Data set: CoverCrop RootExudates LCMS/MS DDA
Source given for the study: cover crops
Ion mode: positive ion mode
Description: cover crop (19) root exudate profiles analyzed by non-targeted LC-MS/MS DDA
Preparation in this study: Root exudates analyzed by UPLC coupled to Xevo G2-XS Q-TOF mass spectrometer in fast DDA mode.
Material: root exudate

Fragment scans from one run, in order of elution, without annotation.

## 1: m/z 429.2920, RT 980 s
mz,intensity
123.0734,47
123.9420,47
158.9621,47
159.0712,100
175.0946,68
183.0657,87
261.1309,68
301.1434,47
338.0511,47
413.1281,47
421.3093,55

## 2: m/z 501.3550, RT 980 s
mz,intensity
185.9886,75
326.1415,88
440.1621,100

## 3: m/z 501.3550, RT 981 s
mz,intensity
90.9775,18
135.0706,19
135.0796,36
277.1596,20
283.0551,20
295.1736,100
296.1592,19
311.7662,18
367.3147,38

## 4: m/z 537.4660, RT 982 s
mz,intensity
119.0863,69
145.0293,66
249.1048,75
293.1438,78
323.1288,100
385.1891,56
495.2784,56

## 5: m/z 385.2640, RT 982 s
mz,intensity
95.0261,25
99.0491,56
102.0122,25
107.0864,26
107.9690,29
116.0517,29
165.0953,45
167.0612,25
215.1450,100
217.0799,26
259.1758,68
273.1331,26
296.2432,30
325.2029,27

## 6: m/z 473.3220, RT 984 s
mz,intensity
164.9369,80
185.9789,80
211.1042,88
231.0901,88
235.9218,100
245.0836,92

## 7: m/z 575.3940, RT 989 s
mz,intensity
117.0324,31
185.1346,27
198.9539,25
203.0628,24
226.9339,31
226.9577,100
236.9702,21
263.0891,24
376.9383,31

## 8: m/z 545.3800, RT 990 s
mz,intensity
165.0153,60
189.0455,100
207.0411,73
226.9489,67
257.0470,93
266.9802,63
274.8794,60
372.2659,97
499.2874,60

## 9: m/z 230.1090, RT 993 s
mz,intensity
80.0500,4
107.0577,4
107.0638,13
120.0511,7
131.0607,6
145.0760,6
148.0871,100
149.0668,4
149.0766,6
172.0849,9
189.1145,15

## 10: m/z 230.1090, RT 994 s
mz,intensity
100.9569,9
102.9553,16
107.0586,5
120.9551,5
121.0918,6
124.0929,17
130.8925,5
148.0379,7
148.0876,100
149.0645,9
149.0730,16
149.0894,11
172.0927,4
189.1133,11
190.1121,4

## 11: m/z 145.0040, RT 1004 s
mz,intensity
62.9812,100
62.9881,54
63.9321,5
103.9583,13
103.9639,9
104.0080,24

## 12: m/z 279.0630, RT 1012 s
mz,intensity
173.0518,5
201.0465,100
202.0489,15

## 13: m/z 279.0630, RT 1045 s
mz,intensity
201.0464,100
202.0515,12

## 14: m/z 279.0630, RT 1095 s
mz,intensity
201.0473,100
202.0473,6
202.0576,4

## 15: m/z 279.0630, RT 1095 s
mz,intensity
201.0466,100
202.0535,11

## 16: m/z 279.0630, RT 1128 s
mz,intensity
173.0528,6
201.0459,100
202.0514,12

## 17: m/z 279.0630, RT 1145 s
mz,intensity
201.0462,100
202.0519,11

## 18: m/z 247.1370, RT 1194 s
mz,intensity
83.0601,5
124.0851,100
124.0918,63
125.0880,5
137.9680,6
145.0383,6
148.0858,13
160.9901,6
188.9054,16
189.0661,6
204.0811,9
